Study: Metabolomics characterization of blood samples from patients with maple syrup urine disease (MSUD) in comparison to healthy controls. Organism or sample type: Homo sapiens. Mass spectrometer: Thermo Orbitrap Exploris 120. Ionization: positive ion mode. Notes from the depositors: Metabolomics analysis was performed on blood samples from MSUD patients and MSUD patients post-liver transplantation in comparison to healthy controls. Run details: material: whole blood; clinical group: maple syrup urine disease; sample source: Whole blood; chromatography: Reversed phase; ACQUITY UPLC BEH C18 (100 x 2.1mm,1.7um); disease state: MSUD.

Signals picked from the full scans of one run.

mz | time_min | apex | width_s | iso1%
163.0026 | 0.41 | 1.5e5 | 2 | -
193.0020 | 0.41 | 1.4e5 | 2 | -
184.9602 | 0.41 | 1.2e5 | 2 | -
111.0097 | 0.41 | 1.4e6 | 2 | 7
124.0148 | 0.41 | 1.3e6 | 3 | 8
202.9706 | 0.41 | 1.3e6 | 2 | 12
129.1387 | 0.41 | 1.3e6 | 3 | 8
249.9256 | 0.41 | 8.9e5 | 2 | 14
147.0139 | 0.41 | 8.7e5 | 2 | 10
221.9818 | 0.41 | 8.0e5 | 2 | 20
171.9917 | 0.41 | 7.2e5 | 3 | -
99.5313 | 0.41 | 7.1e5 | 1 | -
198.9399 | 0.41 | 6.0e5 | 2 | -
147.0503 | 0.41 | 5.5e5 | 2 | 16
81.5206 | 0.41 | 5.3e5 | 2 | -
221.9307 | 0.41 | 4.9e5 | 3 | -
177.0243 | 0.41 | 4.8e5 | 2 | -
119.0191 | 0.41 | 4.7e5 | 2 | -
261.0054 | 0.41 | 3.7e5 | 2 | 25
159.0138 | 0.41 | 3.5e5 | 3 | -
152.0360 | 0.41 | 3.4e5 | 2 | -
127.0241 | 0.41 | 3.0e5 | 2 | -
143.0016 | 0.41 | 3.0e5 | 2 | -
173.0658 | 0.41 | 2.7e5 | 2 | -
259.0149 | 0.41 | 2.5e5 | 2 | -
152.9686 | 0.41 | 2.5e5 | 2 | -
175.0255 | 0.41 | 2.3e5 | 2 | -
170.0662 | 0.41 | 2.2e5 | 2 | -
129.9793 | 0.41 | 2.1e5 | 2 | -
232.9993 | 0.41 | 2.1e5 | 2 | -
268.9479 | 0.41 | 1.9e5 | 2 | -
191.0400 | 0.41 | 1.9e5 | 2 | -
246.9786 | 0.41 | 1.8e5 | 2 | -
176.9720 | 0.41 | 1.8e5 | 1 | -
79.5195 | 0.41 | 1.7e5 | 3 | -
190.0023 | 0.41 | 1.7e5 | 2 | -
220.9436 | 0.41 | 1.6e5 | 2 | -
263.0098 | 0.41 | 1.5e5 | 1 | -
260.0101 | 0.41 | 1.5e5 | 2 | -
191.0764 | 0.41 | 1.5e5 | 2 | -
149.5973 | 0.41 | 1.4e5 | 2 | -
165.0356 | 0.41 | 1.4e5 | 2 | -
164.0404 | 0.41 | 1.4e5 | 2 | -
231.0350 | 0.41 | 1.2e5 | 2 | -
201.9738 | 0.42 | 1.2e6 | 2 | 6
286.9585 | 0.42 | 1.1e6 | 2 | 32
217.9513 | 0.42 | 8.6e5 | 2 | 21
142.0350 | 0.42 | 4.5e5 | 3 | -
162.0074 | 0.42 | 4.4e5 | 2 | -
165.0244 | 0.42 | 4.3e5 | 3 | -
157.0150 | 0.42 | 4.3e5 | 2 | -
222.9787 | 0.42 | 4.1e5 | 2 | -
239.9666 | 0.42 | 3.9e5 | 2 | -
100.0246 | 0.42 | 3.6e5 | 2 | -
182.9621 | 0.42 | 3.5e5 | 2 | -
401.9397 | 0.42 | 3.5e5 | 2 | -
106.9633 | 0.42 | 2.8e5 | 3 | -
144.9921 | 0.42 | 2.6e5 | 2 | -
398.9057 | 0.42 | 2.5e5 | 2 | 37
173.0295 | 0.42 | 2.2e5 | 3 | -
138.9915 | 0.42 | 1.8e5 | 3 | -
333.9649 | 0.42 | 1.7e5 | 2 | -
162.9914 | 0.42 | 1.7e5 | 2 | -
215.2230 | 0.42 | 1.7e5 | 3 | -
170.0298 | 0.42 | 1.7e5 | 3 | -
134.9581 | 0.42 | 1.5e5 | 2 | -
175.0451 | 0.42 | 1.5e5 | 2 | -
238.9540 | 0.42 | 1.5e5 | 2 | -
333.8780 | 0.42 | 1.4e5 | 2 | -
189.0607 | 0.42 | 1.3e5 | 2 | -
253.9317 | 0.42 | 1.3e5 | 2 | -
244.9467 | 0.42 | 1.2e5 | 2 | -
232.9281 | 0.42 | 1.1e6 | 2 | -
348.9414 | 0.42 | 7.7e5 | 2 | 27
400.9388 | 0.42 | 6.4e5 | 2 | -
304.9690 | 0.42 | 5.9e5 | 2 | -
330.9309 | 0.42 | 5.7e5 | 2 | 31
116.0708 | 0.42 | 5.5e5 | 2 | -
305.1481 | 0.42 | 5.1e5 | 1 | -
130.0863 | 0.42 | 5.0e5 | 2 | -
250.9386 | 0.42 | 4.9e5 | 2 | -
416.9162 | 0.42 | 4.2e5 | 2 | 38
302.9361 | 0.42 | 4.2e5 | 2 | -
257.9772 | 0.42 | 4.2e5 | 3 | -
214.9175 | 0.42 | 4.1e5 | 2 | -
402.9357 | 0.42 | 3.8e5 | 2 | 41
346.9085 | 0.42 | 3.8e5 | 2 | -
332.9639 | 0.42 | 2.9e5 | 2 | -
250.9336 | 0.42 | 2.4e5 | 2 | -
306.9665 | 0.42 | 2.3e5 | 2 | -
442.8784 | 0.42 | 2.1e5 | 2 | -
364.9190 | 0.42 | 2.0e5 | 2 | -
512.8863 | 0.42 | 1.7e5 | 2 | 49
307.1437 | 0.42 | 1.6e5 | 3 | -
163.0451 | 0.42 | 1.5e5 | 2 | -
334.9615 | 0.42 | 1.5e5 | 2 | -
426.9007 | 0.42 | 1.4e5 | 2 | -
225.9866 | 0.42 | 1.4e5 | 1 | -
514.9193 | 0.42 | 1.3e5 | 1 | -
204.2201 | 0.43 | 4.4e5 | 4 | -
305.9697 | 0.43 | 2.2e5 | 2 | -
284.9341 | 0.43 | 8.0e5 | 1 | -
268.9604 | 0.43 | 5.3e5 | 1 | -
286.9318 | 0.43 | 2.9e5 | 1 | -
300.9118 | 0.43 | 2.6e5 | 1 | -
215.0877 | 0.43 | 2.2e5 | 2 | -
154.9801 | 0.43 | 2.1e5 | 2 | -
152.9471 | 0.43 | 2.0e5 | 1 | -
266.9276 | 0.43 | 1.9e5 | 1 | -
168.9210 | 0.43 | 1.6e5 | 2 | -
520.8328 | 0.43 | 1.3e5 | 1 | -
518.8085 | 0.44 | 1.3e6 | 1 | 26
502.8342 | 0.44 | 1.0e6 | 1 | 25
350.8848 | 0.44 | 8.0e5 | 1 | 30
334.9110 | 0.44 | 7.1e5 | 1 | 26
434.8475 | 0.44 | 6.1e5 | 1 | -
586.7964 | 0.44 | 5.5e5 | 2 | 35
366.8624 | 0.44 | 5.4e5 | 2 | -
418.8724 | 0.44 | 5.3e5 | 1 | 30
534.7858 | 0.44 | 5.0e5 | 1 | -
670.7582 | 0.44 | 4.7e5 | 2 | -
602.7713 | 0.44 | 4.5e5 | 1 | 31
450.8240 | 0.44 | 4.2e5 | 2 | -
486.8603 | 0.44 | 3.8e5 | 1 | -
570.8222 | 0.44 | 3.7e5 | 1 | -
220.9309 | 0.44 | 3.6e5 | 2 | -
654.7842 | 0.44 | 3.2e5 | 1 | -
282.9013 | 0.44 | 2.9e5 | 2 | -
204.9569 | 0.44 | 2.7e5 | 1 | -
436.8445 | 0.44 | 2.2e5 | 1 | -
402.8986 | 0.44 | 2.1e5 | 2 | -
244.2495 | 0.44 | 1.9e5 | 2 | -
202.2278 | 0.44 | 1.7e5 | 5 | -
536.7836 | 0.44 | 1.7e5 | 1 | -
368.8605 | 0.44 | 1.7e5 | 1 | -
266.9236 | 0.44 | 1.7e5 | 1 | -
550.7634 | 0.44 | 1.6e5 | 1 | -
252.8824 | 0.44 | 1.0e6 | 2 | -
288.9183 | 0.44 | 8.1e5 | 2 | -
338.8419 | 0.44 | 5.6e5 | 2 | -
608.7904 | 0.44 | 5.5e5 | 2 | -
692.7520 | 0.44 | 5.5e5 | 2 | -
524.8287 | 0.44 | 4.8e5 | 2 | -
440.8670 | 0.44 | 4.8e5 | 2 | -
506.7643 | 0.44 | 2.2e5 | 2 | -
241.1789 | 0.44 | 2.2e5 | 2 | -
618.7474 | 0.44 | 2.0e5 | 1 | -
672.7563 | 0.44 | 2.0e5 | 1 | -
754.7199 | 0.44 | 1.9e5 | 1 | -
254.8806 | 0.44 | 1.9e5 | 1 | -
356.9057 | 0.44 | 1.9e5 | 2 | -
738.7461 | 0.44 | 1.8e5 | 1 | -
688.7316 | 0.44 | 1.4e5 | 1 | -
838.6806 | 0.44 | 1.3e5 | 1 | -
540.8028 | 0.44 | 1.2e6 | 2 | 18
624.7644 | 0.44 | 1.1e6 | 2 | 18
372.8795 | 0.44 | 9.3e5 | 2 | 15
420.8051 | 0.44 | 8.2e5 | 2 | -
708.7260 | 0.44 | 8.1e5 | 2 | 31
724.7007 | 0.44 | 8.0e5 | 1 | 25
324.8621 | 0.44 | 6.3e5 | 2 | -
676.7776 | 0.44 | 3.2e5 | 2 | -
309.1251 | 0.44 | 3.1e5 | 5 | -
778.7109 | 0.44 | 3.0e5 | 1 | -
686.7323 | 0.44 | 3.0e5 | 1 | -
476.8106 | 0.44 | 2.7e5 | 2 | -
810.6598 | 0.44 | 2.5e5 | 1 | -
878.6472 | 0.44 | 2.4e5 | 1 | -
770.6918 | 0.44 | 2.3e5 | 1 | -
760.7391 | 0.44 | 2.3e5 | 1 | -
588.7285 | 0.44 | 2.2e5 | 1 | -
218.1862 | 0.44 | 2.1e5 | 2 | -
862.6730 | 0.44 | 2.0e5 | 1 | -
560.7727 | 0.44 | 2.0e5 | 1 | -
408.8233 | 0.44 | 1.9e5 | 1 | -
441.1886 | 0.45 | 1.2e6 | 5 | 25
572.7519 | 0.45 | 1.1e6 | 2 | -
640.7387 | 0.45 | 1.0e6 | 2 | 20
656.7137 | 0.45 | 5.8e5 | 2 | -
504.7666 | 0.45 | 5.4e5 | 2 | -
792.6872 | 0.45 | 4.9e5 | 1 | 46
574.7494 | 0.45 | 4.5e5 | 2 | -
814.6811 | 0.45 | 4.3e5 | 1 | -
776.7139 | 0.45 | 4.2e5 | 1 | -
394.8741 | 0.45 | 3.4e5 | 2 | -
808.6621 | 0.45 | 3.4e5 | 1 | -
860.6747 | 0.45 | 3.1e5 | 1 | -
658.7115 | 0.45 | 2.8e5 | 1 | -
694.7493 | 0.45 | 2.8e5 | 1 | -
381.1674 | 0.45 | 2.8e5 | 5 | -
876.6492 | 0.45 | 2.5e5 | 1 | -
422.8032 | 0.45 | 2.4e5 | 2 | -
714.7455 | 0.45 | 2.4e5 | 1 | -
492.7849 | 0.45 | 2.3e5 | 2 | -
742.6740 | 0.45 | 2.3e5 | 1 | -
798.7070 | 0.45 | 2.0e5 | 1 | -
736.6970 | 0.45 | 1.7e5 | 1 | -
704.7146 | 0.45 | 1.6e5 | 1 | -
824.6374 | 0.45 | 1.4e5 | 1 | -
662.7327 | 0.45 | 1.5e6 | 1 | 11
294.8435 | 0.45 | 1.4e6 | 2 | -
242.9254 | 0.45 | 1.3e6 | 2 | -
596.7430 | 0.45 | 1.2e6 | 1 | -
612.7170 | 0.45 | 1.1e6 | 1 | -
478.8358 | 0.45 | 1.1e6 | 2 | -
694.6805 | 0.45 | 1.0e6 | 1 | -
496.8074 | 0.45 | 9.0e5 | 2 | -
209.0089 | 0.45 | 8.5e5 | 3 | -
562.7972 | 0.45 | 8.5e5 | 2 | -
746.6943 | 0.45 | 8.5e5 | 1 | -
762.6682 | 0.45 | 8.4e5 | 1 | 50
376.8066 | 0.45 | 8.0e5 | 2 | -
344.8588 | 0.45 | 7.6e5 | 2 | -
646.7586 | 0.45 | 7.6e5 | 2 | -
626.6929 | 0.45 | 7.5e5 | 1 | -
326.8867 | 0.45 | 7.5e5 | 2 | -
580.7690 | 0.45 | 7.0e5 | 1 | -
187.1917 | 0.45 | 7.0e5 | 4 | -
106.9508 | 0.45 | 6.9e5 | 3 | -
846.6294 | 0.45 | 6.8e5 | 1 | -
454.8712 | 0.45 | 6.7e5 | 1 | -
530.7535 | 0.45 | 6.3e5 | 1 | -
830.6555 | 0.45 | 6.0e5 | 1 | -
438.8971 | 0.45 | 5.6e5 | 1 | -
696.6787 | 0.45 | 5.5e5 | 1 | -
730.7203 | 0.45 | 5.2e5 | 1 | -
278.8696 | 0.45 | 4.8e5 | 2 | -
412.8462 | 0.45 | 4.8e5 | 1 | -
778.6419 | 0.45 | 4.7e5 | 1 | -
546.7274 | 0.45 | 4.6e5 | 1 | -
174.9380 | 0.45 | 4.4e5 | 2 | -
748.6913 | 0.45 | 4.3e5 | 1 | -
628.6919 | 0.45 | 4.2e5 | 2 | -
462.7661 | 0.45 | 4.0e5 | 1 | -
446.7920 | 0.45 | 4.0e5 | 1 | -
832.6539 | 0.45 | 3.9e5 | 1 | -
816.6801 | 0.45 | 3.6e5 | 1 | -
514.7791 | 0.45 | 3.6e5 | 2 | -
740.6754 | 0.45 | 3.5e5 | 1 | -
362.8308 | 0.45 | 3.5e5 | 1 | -
848.6264 | 0.45 | 3.3e5 | 1 | -
90.9767 | 0.45 | 3.3e5 | 3 | -
210.8821 | 0.45 | 3.1e5 | 2 | -
780.6403 | 0.45 | 2.9e5 | 1 | -
710.6559 | 0.45 | 2.8e5 | 1 | -
546.8235 | 0.45 | 2.8e5 | 1 | -
564.7948 | 0.45 | 2.6e5 | 1 | -
916.6155 | 0.45 | 2.6e5 | 1 | -
360.9577 | 0.45 | 2.5e5 | 1 | -
614.7153 | 0.45 | 2.5e5 | 1 | -
84.9113 | 0.45 | 2.5e5 | 5 | -
430.8181 | 0.45 | 2.4e5 | 1 | -
732.7183 | 0.45 | 2.3e5 | 1 | -
292.9701 | 0.45 | 2.3e5 | 1 | -
914.6169 | 0.45 | 2.3e5 | 1 | -
744.6847 | 0.45 | 2.3e5 | 1 | -
820.6576 | 0.45 | 2.2e5 | 1 | -
480.8332 | 0.45 | 2.0e5 | 1 | -
306.9858 | 0.45 | 1.9e5 | 1 | -
682.7029 | 0.45 | 1.8e5 | 1 | -
702.7053 | 0.45 | 1.7e5 | 1 | -
276.9963 | 0.45 | 1.6e5 | 2 | -
462.8617 | 0.45 | 1.5e5 | 1 | -
126.9209 | 0.46 | 3.6e5 | 3 | -
231.2179 | 0.46 | 2.1e5 | 4 | -
390.9472 | 0.46 | 2.1e5 | 2 | -
804.6510 | 0.46 | 2.0e5 | 1 | -
862.6034 | 0.46 | 1.7e5 | 1 | -
225.0227 | 0.46 | 1.6e5 | 2 | -
502.7524 | 0.46 | 1.5e6 | 1 | -
534.7001 | 0.46 | 1.4e6 | 1 | -
584.7161 | 0.46 | 9.6e5 | 1 | -
484.7809 | 0.46 | 9.3e5 | 1 | -
600.6899 | 0.46 | 8.2e5 | 1 | -
364.8005 | 0.46 | 7.2e5 | 1 | -
520.7242 | 0.46 | 6.2e5 | 1 | -
486.7782 | 0.46 | 5.9e5 | 1 | -
586.7138 | 0.46 | 5.7e5 | 1 | -
568.7426 | 0.46 | 5.6e5 | 1 | -
380.7745 | 0.46 | 5.3e5 | 1 | -
436.7624 | 0.46 | 5.2e5 | 2 | -
296.8132 | 0.46 | 4.9e5 | 2 | -
536.6982 | 0.46 | 4.4e5 | 1 | -
348.8265 | 0.46 | 3.7e5 | 1 | -
402.8165 | 0.46 | 3.3e5 | 2 | -
420.7885 | 0.46 | 2.8e5 | 1 | -
712.6558 | 0.46 | 2.3e5 | 1 | -
312.8349 | 0.46 | 2.0e5 | 1 | -
448.7412 | 0.47 | 1.7e6 | 2 | -
196.8779 | 0.47 | 1.6e6 | 4 | -
450.7388 | 0.47 | 1.3e6 | 1 | -
364.7798 | 0.47 | 1.2e6 | 2 | -
418.7907 | 0.47 | 1.1e6 | 2 | -
214.8499 | 0.47 | 9.8e5 | 4 | -
592.6588 | 0.47 | 7.9e5 | 2 | -
590.6612 | 0.47 | 7.4e5 | 1 | -
574.6875 | 0.47 | 7.3e5 | 1 | -
366.7774 | 0.47 | 6.9e5 | 2 | -
576.6848 | 0.47 | 6.5e5 | 2 | -
350.8034 | 0.47 | 5.9e5 | 2 | -
660.6465 | 0.47 | 5.8e5 | 1 | -
332.8319 | 0.47 | 5.6e5 | 2 | -
400.8193 | 0.47 | 5.2e5 | 2 | -
310.8371 | 0.47 | 4.7e5 | 1 | -
354.7717 | 0.47 | 4.6e5 | 2 | -
560.7108 | 0.47 | 4.5e5 | 2 | -
594.6563 | 0.47 | 4.1e5 | 2 | -
608.6334 | 0.47 | 3.9e5 | 1 | -
504.7501 | 0.47 | 3.6e5 | 1 | -
452.7365 | 0.47 | 3.5e5 | 2 | -
606.6345 | 0.47 | 3.4e5 | 1 | -
718.6058 | 0.47 | 3.3e5 | 1 | -
818.5410 | 0.47 | 2.9e5 | 1 | -
578.6826 | 0.47 | 2.8e5 | 1 | -
326.8149 | 0.47 | 2.6e5 | 2 | -
692.5973 | 0.47 | 2.5e5 | 1 | -
334.8293 | 0.47 | 2.5e5 | 2 | -
198.8760 | 0.47 | 1.8e5 | 3 | -
506.6999 | 0.47 | 1.7e6 | 2 | -
492.7234 | 0.47 | 1.3e6 | 2 | -
438.7124 | 0.47 | 1.3e6 | 2 | -
490.7260 | 0.47 | 1.3e6 | 2 | -
524.6711 | 0.47 | 1.3e6 | 2 | -
406.7645 | 0.47 | 1.2e6 | 2 | -
408.7618 | 0.47 | 1.2e6 | 2 | -
522.6737 | 0.47 | 1.1e6 | 2 | -
223.0245 | 0.47 | 1.1e6 | 3 | -
348.8058 | 0.47 | 1.0e6 | 2 | -
298.1874 | 0.47 | 7.3e5 | 3 | -
666.5917 | 0.47 | 6.7e5 | 2 | -
474.7520 | 0.47 | 5.8e5 | 2 | -
598.6033 | 0.47 | 5.5e5 | 2 | -
650.6176 | 0.47 | 5.4e5 | 2 | -
734.5795 | 0.47 | 4.4e5 | 1 | -
668.5886 | 0.47 | 4.3e5 | 2 | -
600.6009 | 0.47 | 4.3e5 | 1 | -
476.7493 | 0.47 | 4.2e5 | 2 | -
750.5528 | 0.47 | 4.1e5 | 1 | -
370.7456 | 0.47 | 3.6e5 | 2 | -
648.6200 | 0.47 | 3.6e5 | 2 | -
392.7879 | 0.47 | 3.5e5 | 2 | -
232.8966 | 0.47 | 3.5e5 | 2 | -
558.7136 | 0.47 | 3.5e5 | 2 | -
634.6436 | 0.47 | 3.1e5 | 2 | -
808.5119 | 0.47 | 3.0e5 | 1 | -
652.6150 | 0.47 | 3.0e5 | 2 | -
502.6634 | 0.47 | 3.0e5 | 2 | -
736.5763 | 0.47 | 3.0e5 | 2 | -
336.1434 | 0.47 | 2.9e5 | 2 | -
548.6850 | 0.47 | 2.9e5 | 2 | -
193.0350 | 0.47 | 2.9e5 | 3 | -
684.5660 | 0.47 | 2.4e5 | 1 | -
428.7042 | 0.47 | 2.4e5 | 2 | -
794.5344 | 0.47 | 2.4e5 | 1 | -
372.7433 | 0.47 | 2.3e5 | 2 | -
478.7471 | 0.47 | 2.3e5 | 1 | -
752.5503 | 0.47 | 2.1e5 | 1 | -
586.6253 | 0.47 | 2.0e5 | 1 | -
338.7978 | 0.47 | 2.0e5 | 2 | -
632.6461 | 0.47 | 1.9e5 | 1 | -
300.8085 | 0.47 | 1.9e5 | 1 | -
251.1602 | 0.47 | 1.6e5 | 2 | -
716.6078 | 0.47 | 1.4e5 | 1 | -
196.8571 | 0.48 | 1.7e6 | 2 | -
231.9885 | 0.48 | 1.6e6 | 2 | -
284.8138 | 0.48 | 1.6e6 | 2 | -
440.7098 | 0.48 | 1.4e6 | 2 | -
482.6944 | 0.48 | 1.3e6 | 2 | -
338.7770 | 0.48 | 1.3e6 | 2 | -
356.7484 | 0.48 | 1.3e6 | 2 | -
514.6424 | 0.48 | 1.2e6 | 2 | -
500.6660 | 0.48 | 1.2e6 | 2 | -
171.0530 | 0.48 | 1.1e6 | 3 | -
426.7334 | 0.48 | 9.4e5 | 2 | -
572.6010 | 0.48 | 8.9e5 | 2 | -
582.6300 | 0.48 | 8.7e5 | 2 | -
516.6399 | 0.48 | 8.3e5 | 2 | -
198.8543 | 0.48 | 6.9e5 | 2 | -
566.6560 | 0.48 | 6.8e5 | 2 | -
185.0687 | 0.48 | 6.7e5 | 4 | -
588.5751 | 0.48 | 6.1e5 | 2 | -
286.7843 | 0.48 | 5.4e5 | 4 | -
640.5886 | 0.48 | 5.3e5 | 2 | -
466.7203 | 0.48 | 5.3e5 | 2 | -
714.5219 | 0.48 | 4.9e5 | 2 | -
400.7304 | 0.48 | 4.7e5 | 2 | -
740.5244 | 0.48 | 4.6e5 | 1 | -
568.6533 | 0.48 | 4.5e5 | 2 | -
726.5479 | 0.48 | 4.2e5 | 2 | -
596.6066 | 0.48 | 3.9e5 | 2 | -
284.8729 | 0.48 | 3.8e5 | 4 | -
642.5860 | 0.48 | 3.7e5 | 2 | -
708.5755 | 0.48 | 3.4e5 | 2 | -
580.5436 | 0.48 | 3.4e5 | 2 | -
784.5051 | 0.48 | 3.4e5 | 1 | -
782.5073 | 0.48 | 3.0e5 | 1 | -
734.4908 | 0.48 | 2.9e5 | 2 | -
638.5915 | 0.48 | 2.8e5 | 2 | -
816.4547 | 0.48 | 2.7e5 | 1 | -
180.9039 | 0.48 | 2.7e5 | 3 | -
